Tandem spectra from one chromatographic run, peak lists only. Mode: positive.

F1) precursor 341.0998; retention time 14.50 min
high (above 30% of base peak): 341.1003,259.0646
low (below 5%): 296.9710,281.0418,280.9289,239.0061,236.9424,229.0399,228.0931,220.9280,217.0187,171.0543,165.0689,160.9909,152.0624,151.9673,59.0628

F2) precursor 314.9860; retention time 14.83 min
high (above 30% of base peak): 314.9894,256.9671,254.9739
mid (5-30%): 298.2719,298.2481,284.9637,280.2394,274.9736,255.0503,232.9903,227.0247,219.0904,194.9988,194.9552,159.0320,134.9913,98.9771,91.0566,59.0628
low (below 5%): 298.1549,242.1922,116.9668

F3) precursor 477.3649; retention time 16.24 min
high (above 30% of base peak): 477.3640,417.0483,59.0622
mid (5-30%): 460.2875,417.1597,416.9837,416.9560,375.0147,372.9821,372.9438,365.1053,356.9890,356.9591,356.9250,345.0931,314.9917,283.2252,259.0618,241.1079,223.0237,217.0172,195.0379

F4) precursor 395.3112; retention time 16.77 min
high (above 30% of base peak): 335.0507,232.9823,201.0435
mid (5-30%): 353.9410,353.0582,350.9669,336.0570,334.9618,334.9055,314.9820,294.0102,293.0030,290.9362,274.9471,269.0338,250.9922,219.0552,195.0373,148.8901,140.9889,98.9402,59.0629

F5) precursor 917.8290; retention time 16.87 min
high (above 30% of base peak): 917.8216
mid (5-30%): 59.0626
low (below 5%): 882.5972,857.8163,856.0455,840.4838,832.5616,822.4758,723.6283,309.2786

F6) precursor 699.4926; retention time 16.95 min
high (above 30% of base peak): 699.4914
mid (5-30%): 601.5146,579.5342
low (below 5%): 682.5712,639.1808,639.1616,447.2276,309.1323,120.9650

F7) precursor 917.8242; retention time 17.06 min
high (above 30% of base peak): 917.8251
mid (5-30%): 59.0636
low (below 5%): 832.5814,822.4778,723.5927

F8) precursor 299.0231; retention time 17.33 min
high (above 30% of base peak): 238.9998,217.0177
mid (5-30%): 299.0213,187.0008,180.9786,130.9382
low (below 5%): 243.0640,59.0631

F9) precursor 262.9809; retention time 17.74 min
high (above 30% of base peak): 262.9816,143.0555,104.9925,101.0091
mid (5-30%): 203.1127,203.0768,195.0354,180.9778,162.0073,161.0660,143.0193,142.9747,101.9509,82.9993
low (below 5%): 221.0882,220.9730,203.0306,161.0322,142.0346,119.0204,116.9676,98.9762

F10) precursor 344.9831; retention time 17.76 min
high (above 30% of base peak): 344.9847,262.9813,181.0138
mid (5-30%): 328.0812,241.0716,225.0091,199.0271,180.9815,104.9926
low (below 5%): 285.0712,285.0583,284.9684,263.0225,165.0042,59.0634

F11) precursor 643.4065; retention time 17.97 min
high (above 30% of base peak): 643.4026
mid (5-30%): 634.8956,608.5707,449.0296,221.1376,177.1127,133.0860
low (below 5%): 641.3324,635.3870,634.3748,608.5990,583.1545,521.7913,479.0276,434.9526,397.2397,375.0149,374.9672,330.9816,295.6932,265.1715,89.0598

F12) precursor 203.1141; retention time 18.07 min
high (above 30% of base peak): 143.0565,101.0093,82.9997
mid (5-30%): 185.0943,167.0867,161.0695,161.0541,161.0249,155.0806,151.0735,143.0201,125.0718,119.0197,111.0042,101.9714
low (below 5%): 188.1276,162.0011,101.9447,100.9757,95.0626,84.0032,83.0222

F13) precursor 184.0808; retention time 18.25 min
high (above 30% of base peak): 143.0542,124.0245,101.0086,82.9988
mid (5-30%): 184.0797,161.0660,143.0185,142.0363,111.0055
low (below 5%): 167.1042,161.0327,125.1070,125.0234,119.0184,101.9480,98.9868,98.9759,96.0833

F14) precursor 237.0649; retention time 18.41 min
high (above 30% of base peak): 195.0356,116.9685
mid (5-30%): 159.0326,158.9967,134.9797,98.9763
low (below 5%): 219.0575,152.9890,114.9520,88.9375

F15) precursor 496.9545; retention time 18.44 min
high (above 30% of base peak): 496.9485,414.9731,332.9282,256.9661
mid (5-30%): 436.9331,418.9229,414.9984,394.9648,393.0139,376.9456,376.9178,375.0146,374.9710,374.9361,350.9293,338.9911,338.9724,338.9541,316.9730,312.9267,272.9091,216.9459

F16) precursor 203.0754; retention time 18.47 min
high (above 30% of base peak): 143.0553,143.0182,101.0089,82.9988
mid (5-30%): 203.0747,185.0849,170.1094,161.0581,159.0884,144.0564,119.0212,111.0032,102.9702,59.0631
low (below 5%): 186.1086,155.0794,143.9937,143.0908,142.0349,101.9493,98.9746,95.0634

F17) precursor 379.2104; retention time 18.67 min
high (above 30% of base peak): 258.9618,214.9538
mid (5-30%): 319.0027,275.0110,256.9999,256.9651,232.9651,196.9429,172.9429,154.9330
low (below 5%): 276.9646,274.9764,260.9569,257.9674,216.9510,198.9583,149.0233,98.9755

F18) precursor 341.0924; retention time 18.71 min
high (above 30% of base peak): 341.0948
mid (5-30%): 296.9573,258.9639,220.9433,214.9553,158.9962,98.9759
low (below 5%): 280.9340,265.0627,260.9540,247.0438,236.9745,236.9354,229.0434,219.0172,196.9418,165.0733,160.9983,158.9035,154.9329,152.0598,100.9714

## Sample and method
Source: Homo sapiens
This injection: clinical group: healthy control; material: fasted plasma; method: positive mode QTOF
Dataset: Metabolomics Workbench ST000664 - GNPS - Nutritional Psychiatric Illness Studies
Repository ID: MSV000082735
